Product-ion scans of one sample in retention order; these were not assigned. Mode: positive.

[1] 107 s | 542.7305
peak_mz,rel_int
122.9245,663
206.8855,999
290.8468,231

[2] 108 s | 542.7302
peak_mz,rel_int
122.9245,636
206.8856,999
290.8468,220

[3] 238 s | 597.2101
peak_mz,rel_int
118.0863,99
121.0647,32
125.0599,34
149.0596,157
153.0911,84
177.0543,229
181.0857,192
209.0805,999
450.0123,32

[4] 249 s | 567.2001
peak_mz,rel_int
93.0338,53
121.0646,36
125.0597,36
149.0594,172
153.0906,69
177.0543,202
181.0856,207
193.0310,45
209.0804,999

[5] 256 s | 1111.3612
peak_mz,rel_int
121.0652,42
149.0590,125
153.0909,45
177.0545,124
181.0858,139
209.0805,999
387.1414,98
745.5477,36

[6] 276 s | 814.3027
peak_mz,rel_int
62.0606,43
153.0545,60
198.0526,45
209.0803,118
216.0623,129
313.1072,34
327.1221,213
359.1482,999
371.1484,48
372.1563,34

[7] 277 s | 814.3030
peak_mz,rel_int
62.0609,35
153.0546,71
198.0528,45
209.0800,109
216.0629,136
327.1219,208
359.1480,999
371.1479,48
390.1670,35

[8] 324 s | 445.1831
peak_mz,rel_int
100.0760,137
162.1754,50
193.0875,61
204.0756,112
285.1872,76
300.2675,89
445.1821,999

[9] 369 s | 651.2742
peak_mz,rel_int
283.0183,469
335.2196,53
349.0906,38
391.2445,999
409.2540,124
471.2094,53
651.2734,320

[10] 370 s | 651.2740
peak_mz,rel_int
283.0183,485
343.1664,33
349.0909,42
391.2448,999
409.2570,110
471.2099,41
651.2745,347

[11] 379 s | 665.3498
peak_mz,rel_int
67.2348,48
83.5600,53
91.7750,57
125.4054,55
286.5766,59
337.5276,73
337.5627,125
337.6000,102
536.6591,59
665.3494,999

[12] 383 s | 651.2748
peak_mz,rel_int
176.9919,48
283.0183,830
283.0481,53
335.2167,43
349.0854,52
391.2443,999
409.2569,83
469.1646,43
471.2122,66
651.2741,291

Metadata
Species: Clivia miniata
MS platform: Orbitrap Fusion
Material: stem
Setting: botanical garden, adult live plants
Data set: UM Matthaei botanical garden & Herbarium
